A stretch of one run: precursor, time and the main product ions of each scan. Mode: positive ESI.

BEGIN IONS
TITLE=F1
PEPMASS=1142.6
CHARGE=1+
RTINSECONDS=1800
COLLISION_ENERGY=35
815.3 11
833.4 70
851.4 4
905.5 5
944.3 12
962.3 13
980.3 100
995.3 11
END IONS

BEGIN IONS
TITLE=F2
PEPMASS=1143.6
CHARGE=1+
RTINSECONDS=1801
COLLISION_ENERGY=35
815.4 11
816.4 9
833.4 61
834.4 57
851.3 4
852.3 4
905.4 5
906.4 6
944.3 10
945.4 12
962.4 12
963.4 11
980.3 100
981.4 96
995.2 9
996.4 11
END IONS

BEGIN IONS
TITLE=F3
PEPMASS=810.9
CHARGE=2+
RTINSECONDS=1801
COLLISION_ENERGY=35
308.1 5
665.8 18
666.5 14
671.1 4
679.7 57
680.4 55
722.5 22
727.6 8
736.3 100
736.9 85
788.1 38
792.7 7
793.4 13
801.7 8
994.5 7
995.5 4
1065.4 12
1066.4 9
1164.5 31
1165.5 19
1221.6 13
1222.6 9
END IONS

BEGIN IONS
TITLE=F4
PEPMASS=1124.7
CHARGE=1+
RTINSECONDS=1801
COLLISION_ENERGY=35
995.6 7
1038.6 5
1065.7 28
1066.6 100
1105.9 7
1106.6 22
END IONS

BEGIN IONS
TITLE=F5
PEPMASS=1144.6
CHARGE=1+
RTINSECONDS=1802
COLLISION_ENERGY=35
816.4 8
817.4 12
833.4 17
834.4 55
835.4 62
906.4 5
907.4 6
945.4 7
946.4 10
963.6 8
964.5 13
980.5 19
981.4 91
982.4 100
996.4 9
997.4 14
1069.4 4
1126.5 4
END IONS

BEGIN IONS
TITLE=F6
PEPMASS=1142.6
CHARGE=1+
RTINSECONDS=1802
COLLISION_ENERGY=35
815.4 11
833.4 75
905.5 8
944.4 8
962.5 11
980.3 100
995.3 13
END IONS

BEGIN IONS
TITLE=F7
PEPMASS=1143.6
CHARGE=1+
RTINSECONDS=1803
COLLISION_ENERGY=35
815.4 11
816.5 8
833.3 65
834.4 48
905.5 7
906.4 6
944.3 9
945.4 8
962.3 12
963.5 11
980.3 100
981.3 79
995.3 11
996.3 8
END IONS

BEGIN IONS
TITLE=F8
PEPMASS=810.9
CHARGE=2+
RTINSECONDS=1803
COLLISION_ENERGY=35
665.9 9
680.0 60
681.0 5
722.6 14
727.6 5
736.6 100
737.4 9
787.8 10
788.6 12
793.2 6
1065.5 8
1066.5 4
1164.5 17
1165.5 9
1221.5 6
1222.6 5
END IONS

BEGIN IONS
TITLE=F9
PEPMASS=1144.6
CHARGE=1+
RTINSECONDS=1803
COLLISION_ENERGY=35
816.4 6
817.3 10
833.4 17
834.4 52
835.4 63
907.4 6
945.2 8
946.3 13
963.4 6
964.3 17
980.5 15
981.5 82
982.4 100
996.3 10
997.4 14
1069.6 5
1108.3 5
1126.4 4
END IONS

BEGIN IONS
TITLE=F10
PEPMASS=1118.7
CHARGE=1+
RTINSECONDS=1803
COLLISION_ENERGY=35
791.4 8
807.4 9
808.4 22
809.4 48
827.1 5
881.7 4
920.4 8
937.3 4
938.3 21
954.5 11
955.7 39
956.5 100
971.0 10
989.3 7
1043.4 6
END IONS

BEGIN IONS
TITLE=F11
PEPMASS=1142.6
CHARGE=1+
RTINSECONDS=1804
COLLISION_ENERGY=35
797.4 4
815.4 11
833.4 73
905.5 7
944.3 10
962.3 13
980.3 100
995.4 10
END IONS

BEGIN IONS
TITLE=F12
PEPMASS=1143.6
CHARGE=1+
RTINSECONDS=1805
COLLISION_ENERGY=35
815.3 9
816.4 6
833.4 65
834.4 36
905.4 5
944.3 9
945.3 6
962.4 13
963.4 7
980.3 100
981.3 59
995.3 11
996.4 7
END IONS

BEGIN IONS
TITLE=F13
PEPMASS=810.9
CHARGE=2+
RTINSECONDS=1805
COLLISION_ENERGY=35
666.0 15
680.0 60
680.9 4
722.5 15
727.5 7
736.5 100
737.4 7
787.8 8
788.5 11
793.1 11
793.9 5
994.4 5
1065.5 9
1066.5 4
1164.5 16
1165.5 10
1221.6 7
1222.6 5
END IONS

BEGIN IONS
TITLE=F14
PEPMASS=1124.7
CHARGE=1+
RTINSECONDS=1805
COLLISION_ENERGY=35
995.6 7
1038.6 4
1065.7 35
1066.6 100
1105.7 6
1106.7 29
END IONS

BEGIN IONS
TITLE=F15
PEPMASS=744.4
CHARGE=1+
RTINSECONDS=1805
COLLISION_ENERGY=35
260.0 8
304.1 7
309.4 9
409.6 15
411.1 9
446.7 10
523.2 7
559.3 9
567.5 7
607.3 77
608.4 10
609.1 19
610.2 8
631.5 10
637.1 7
656.1 40
681.3 16
683.7 16
684.7 27
693.8 100
694.6 27
696.4 24
698.6 9
711.5 9
715.0 10
725.3 24
726.2 29
728.3 24
END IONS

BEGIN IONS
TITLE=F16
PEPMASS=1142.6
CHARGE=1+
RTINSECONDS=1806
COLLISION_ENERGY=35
815.3 12
833.4 71
851.4 4
905.5 7
944.3 12
962.4 14
980.3 100
995.3 11
1106.3 4
END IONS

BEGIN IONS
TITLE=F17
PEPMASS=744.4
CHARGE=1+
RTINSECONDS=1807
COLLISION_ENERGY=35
252.1 9
281.4 26
417.1 12
455.4 10
465.1 14
473.2 10
547.4 18
553.7 32
564.9 36
567.5 12
581.9 30
583.3 16
588.5 16
607.4 54
608.2 21
609.2 16
613.5 11
623.9 13
654.6 22
657.0 29
680.7 18
694.1 50
695.8 14
709.4 9
719.1 11
726.1 100
727.3 11
729.1 68
END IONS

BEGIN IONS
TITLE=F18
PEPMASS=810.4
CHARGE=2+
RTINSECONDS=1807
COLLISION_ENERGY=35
666.0 16
680.0 50
722.6 13
727.7 5
736.5 100
737.4 8
788.0 18
793.1 7
1065.4 8
1164.4 16
1165.5 9
1221.6 9
1222.6 5
END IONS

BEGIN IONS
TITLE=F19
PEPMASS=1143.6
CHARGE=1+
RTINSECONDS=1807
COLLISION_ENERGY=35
815.4 10
816.4 14
833.4 45
834.4 60
905.5 4
906.5 8
944.3 9
945.4 12
962.4 11
963.4 12
980.3 66
981.3 100
995.4 7
996.3 9
1068.3 4
1125.4 4
END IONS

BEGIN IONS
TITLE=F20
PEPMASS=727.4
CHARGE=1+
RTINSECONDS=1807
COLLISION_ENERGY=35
347.5 19
379.1 34
385.1 18
386.0 33
401.6 15
405.1 13
430.7 13
465.1 30
485.4 19
515.1 17
520.0 13
529.3 20
564.9 42
565.5 15
590.0 14
612.0 13
629.3 31
635.3 70
639.2 21
641.4 35
651.1 39
658.9 14
661.3 38
663.1 41
681.5 18
683.2 48
691.4 39
708.9 100
END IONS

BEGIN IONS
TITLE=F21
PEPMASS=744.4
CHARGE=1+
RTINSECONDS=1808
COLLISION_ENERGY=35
348.3 8
443.7 28
505.2 23
525.3 11
541.5 8
554.0 16
564.5 36
565.3 31
568.4 8
583.2 25
584.4 9
607.4 60
608.3 17
609.5 20
637.2 9
648.4 9
656.8 53
657.6 8
661.6 13
666.9 15
684.6 100
685.4 24
692.9 11
693.8 36
694.5 84
700.4 23
725.8 57
726.6 42
END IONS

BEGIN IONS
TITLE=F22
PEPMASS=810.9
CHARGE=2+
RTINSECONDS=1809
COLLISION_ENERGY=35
666.0 14
680.0 54
722.6 14
727.5 4
736.5 100
737.4 10
788.1 20
793.1 8
793.9 4
1065.4 9
1164.5 19
1165.6 9
1221.6 7
1222.5 4
END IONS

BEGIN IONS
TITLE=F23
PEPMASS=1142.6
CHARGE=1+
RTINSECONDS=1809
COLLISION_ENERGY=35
797.4 8
815.5 15
833.3 59
851.3 5
905.4 7
944.4 10
962.3 14
980.4 100
995.4 10
END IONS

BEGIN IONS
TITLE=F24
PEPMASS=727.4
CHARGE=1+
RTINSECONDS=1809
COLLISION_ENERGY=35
399.3 14
415.3 34
429.1 12
486.2 26
507.2 16
525.3 24
537.1 17
555.3 15
565.3 100
583.0 19
597.5 17
609.1 41
611.5 31
615.3 29
623.5 14
641.4 22
661.0 24
663.2 43
667.1 17
681.0 34
681.8 12
683.3 34
691.4 13
702.1 19
705.2 26
707.2 18
708.1 32
709.3 61
END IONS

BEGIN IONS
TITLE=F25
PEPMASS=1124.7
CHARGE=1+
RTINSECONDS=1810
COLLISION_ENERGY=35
994.5 5
995.6 7
1065.6 51
1066.6 100
1105.6 12
1106.6 26
END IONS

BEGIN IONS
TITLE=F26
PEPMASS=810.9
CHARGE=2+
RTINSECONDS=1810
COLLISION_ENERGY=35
666.0 13
680.0 46
680.8 7
722.6 14
736.7 100
787.8 10
788.4 10
792.9 4
793.6 5
801.6 4
1065.4 8
1164.5 14
1165.5 9
1221.5 4
1222.7 4
END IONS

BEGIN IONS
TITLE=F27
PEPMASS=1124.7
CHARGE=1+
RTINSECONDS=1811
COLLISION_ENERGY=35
994.6 4
995.7 7
1038.6 4
1065.6 52
1066.6 100
1105.7 13
1106.7 24
END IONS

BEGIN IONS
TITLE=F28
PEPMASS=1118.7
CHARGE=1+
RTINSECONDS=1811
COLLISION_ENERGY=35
533.1 6
728.4 5
758.4 6
773.5 4
776.3 6
791.4 12
794.2 8
807.2 11
808.7 39
809.5 52
827.2 6
881.5 9
902.4 6
920.5 8
938.3 13
953.4 5
954.5 10
955.5 46
956.3 100
970.3 5
971.3 13
988.6 9
989.6 4
1042.7 6
1043.7 4
1082.2 16
1100.2 13
END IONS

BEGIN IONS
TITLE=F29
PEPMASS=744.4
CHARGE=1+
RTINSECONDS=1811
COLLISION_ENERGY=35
437.0 10
500.3 8
504.1 9
505.6 9
553.6 14
560.2 8
604.2 11
607.7 22
608.4 21
610.0 10
611.1 9
643.4 8
646.7 17
647.7 16
656.9 51
663.3 10
669.9 9
672.5 8
681.3 13
685.4 21
689.9 22
694.3 100
697.9 20
708.6 10
716.0 8
726.1 63
727.1 21
728.7 10
END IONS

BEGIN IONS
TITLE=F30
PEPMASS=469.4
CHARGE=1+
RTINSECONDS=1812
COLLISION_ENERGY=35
371.3 100
451.2 12
END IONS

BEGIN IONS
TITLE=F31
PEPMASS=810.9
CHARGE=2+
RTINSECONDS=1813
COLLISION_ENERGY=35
666.1 14
680.0 52
722.6 14
736.6 100
788.0 21
793.1 10
794.1 4
1065.5 7
1164.5 17
1165.6 10
1221.5 5
1222.6 5
END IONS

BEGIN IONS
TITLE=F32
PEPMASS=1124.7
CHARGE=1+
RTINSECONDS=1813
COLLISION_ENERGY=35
994.6 5
995.7 8
1038.6 4
1065.6 74
1066.6 100
1105.7 16
1106.6 26
END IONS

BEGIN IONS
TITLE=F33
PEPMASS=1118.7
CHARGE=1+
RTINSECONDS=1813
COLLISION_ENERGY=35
357.9 5
727.1 7
729.3 5
794.6 7
801.3 6
807.5 10
808.4 20
809.4 37
826.5 8
881.5 15
896.6 7
902.7 6
920.1 10
932.5 10
938.4 28
955.3 18
956.4 100
967.0 8
971.2 11
974.5 6
989.5 14
1025.5 10
1042.3 10
1059.7 8
1064.4 5
1090.7 12
1098.1 15
1100.4 22
END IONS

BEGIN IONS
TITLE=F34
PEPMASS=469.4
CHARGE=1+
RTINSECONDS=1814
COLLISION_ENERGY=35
356.2 5
371.3 100
388.5 4
451.1 12
452.2 6
END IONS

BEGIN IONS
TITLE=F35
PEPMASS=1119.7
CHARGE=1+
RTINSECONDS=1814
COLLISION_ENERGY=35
443.2 11
547.0 11
599.3 9
663.4 16
666.6 10
741.4 13
761.7 14
763.4 20
790.3 17
792.2 20
799.3 12
809.4 28
810.5 51
824.2 26
833.1 11
842.4 10
850.5 14
873.8 10
938.9 23
955.4 27
956.4 16
957.4 100
972.5 33
986.4 10
1003.4 16
1004.2 22
1081.1 10
1101.1 21
END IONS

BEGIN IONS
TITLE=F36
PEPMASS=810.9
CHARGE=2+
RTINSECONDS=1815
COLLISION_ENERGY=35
666.0 13
680.0 48
680.9 4
722.6 20
727.6 5
736.5 100
737.3 11
787.9 16
788.6 5
793.1 7
1065.5 10
1164.5 20
1165.5 10
1221.6 7
1222.6 6
END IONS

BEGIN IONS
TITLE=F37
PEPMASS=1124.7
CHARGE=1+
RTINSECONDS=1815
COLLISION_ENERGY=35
994.6 6
995.6 7
1065.6 70
1066.6 100
1105.6 17
1106.6 26
END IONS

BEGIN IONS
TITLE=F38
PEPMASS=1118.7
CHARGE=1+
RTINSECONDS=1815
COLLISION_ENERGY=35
511.1 28
563.3 27
642.4 19
707.6 21
725.6 22
774.3 36
777.7 33
794.4 27
809.6 18
827.1 24
879.6 22
882.6 37
921.2 21
937.1 21
939.0 42
939.6 24
957.2 100
990.3 22
992.7 21
1003.8 18
1004.4 28
1021.6 35
1031.3 17
1056.7 46
1076.4 45
1086.2 79
1100.7 34
1101.4 73
END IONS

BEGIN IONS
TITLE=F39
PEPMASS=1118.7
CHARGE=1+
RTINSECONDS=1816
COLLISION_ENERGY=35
642.1 12
729.5 14
746.2 9
791.2 13
794.3 21
795.0 7
807.1 19
809.1 68
845.6 11
862.5 9
876.1 7
906.9 11
920.3 11
938.7 13
954.0 13
955.2 21
955.8 22
956.4 100
971.4 23
989.3 22
1016.6 8
1025.3 9
1026.0 8
1046.0 27
1048.6 8
1055.1 23
1089.8 10
1100.4 52
END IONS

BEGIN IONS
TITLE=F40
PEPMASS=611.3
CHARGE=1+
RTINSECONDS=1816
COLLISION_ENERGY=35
195.1 14
196.1 7
236.3 7
237.2 5
365.1 7
366.2 12
368.2 6
369.3 10
397.3 43
398.3 94
399.2 21
436.1 6
437.2 13
448.2 42
449.2 100
450.3 22
578.1 29
579.2 11
593.2 4
END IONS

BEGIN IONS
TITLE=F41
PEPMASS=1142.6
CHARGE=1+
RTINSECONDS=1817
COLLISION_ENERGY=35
815.4 11
833.3 70
851.2 4
905.5 6
944.3 9
962.3 13
980.3 100
995.3 10
END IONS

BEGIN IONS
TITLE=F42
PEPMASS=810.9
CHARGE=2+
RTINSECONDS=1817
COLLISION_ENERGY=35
666.0 11
680.1 54
722.5 13
736.5 100
737.5 5
787.8 14
788.4 11
793.2 6
1065.4 8
1164.5 13
1165.5 7
1221.5 7
1222.5 4
END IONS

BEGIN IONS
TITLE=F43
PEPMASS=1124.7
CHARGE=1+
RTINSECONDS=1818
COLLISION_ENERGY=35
995.6 6
1066.5 100
1106.7 23
END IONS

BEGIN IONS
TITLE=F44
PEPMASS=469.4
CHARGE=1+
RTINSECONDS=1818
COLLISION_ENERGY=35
185.1 5
247.2 10
261.2 5
277.1 6
287.9 5
313.5 5
320.1 9
323.3 5
334.3 5
356.2 42
361.5 11
365.2 15
371.2 100
388.6 13
395.4 7
400.9 7
415.3 8
422.7 14
425.0 12
425.8 5
430.9 5
433.3 9
439.9 8
442.3 8
451.3 32
452.1 13
459.7 16
460.7 12
END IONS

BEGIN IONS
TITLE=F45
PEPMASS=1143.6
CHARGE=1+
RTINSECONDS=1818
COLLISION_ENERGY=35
815.3 9
816.4 11
833.4 51
834.4 63
851.4 5
852.4 5
905.4 5
906.4 7
944.3 8
945.4 10
962.4 9
963.3 11
980.4 84
981.3 100
995.3 7
996.4 9
END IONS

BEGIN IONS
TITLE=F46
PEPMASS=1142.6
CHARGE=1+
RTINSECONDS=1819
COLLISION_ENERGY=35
815.4 9
833.5 62
905.4 6
944.4 12
962.3 13
980.3 100
995.3 7
END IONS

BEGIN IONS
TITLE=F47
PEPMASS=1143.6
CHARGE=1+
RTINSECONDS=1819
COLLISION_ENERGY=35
815.4 9
816.4 7
833.4 63
834.5 52
851.3 6
905.4 6
944.3 9
945.3 11
962.3 10
963.4 12
980.3 98
981.3 100
995.3 8
996.3 7
END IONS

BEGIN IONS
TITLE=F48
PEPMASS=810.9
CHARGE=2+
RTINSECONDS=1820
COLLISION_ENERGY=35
665.8 8
666.4 5
680.0 50
680.9 5
722.5 13
727.7 5
736.6 100
737.5 7
787.9 8
788.6 8
793.4 8
994.3 6
1065.4 8
1164.5 18
1165.6 9
1221.5 7
1222.6 5
END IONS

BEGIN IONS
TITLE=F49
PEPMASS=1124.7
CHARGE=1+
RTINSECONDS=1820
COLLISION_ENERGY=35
995.6 6
1065.8 21
1066.6 100
1106.6 28
END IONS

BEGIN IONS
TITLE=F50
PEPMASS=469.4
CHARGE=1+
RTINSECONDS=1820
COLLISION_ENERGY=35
168.3 11
215.4 32
233.3 13
275.3 34
305.4 11
307.3 69
322.0 11
323.2 54
344.8 11
349.2 14
353.2 21
356.1 100
357.0 27
367.2 10
371.2 94
380.4 18
385.0 13
388.2 55
393.7 13
395.0 12
397.5 24
415.4 39
425.2 27
435.2 13
441.3 15
451.3 72
452.1 31
459.6 14
END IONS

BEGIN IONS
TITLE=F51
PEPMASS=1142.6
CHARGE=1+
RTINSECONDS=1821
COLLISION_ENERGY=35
815.4 9
833.4 61
851.2 5
905.5 6
944.3 10
962.3 12
980.3 100
995.3 8
END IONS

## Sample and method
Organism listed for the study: Arabidopsis thaliana
Acquired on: LTQ-FT (Thermo Fisher Scientific)
This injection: genotype: wild-type; isolate: KDRI2022_SE20_AT0001; tissue: leaf
Title: Arabidopsis thaliana leaf metabolite analysis for a software test
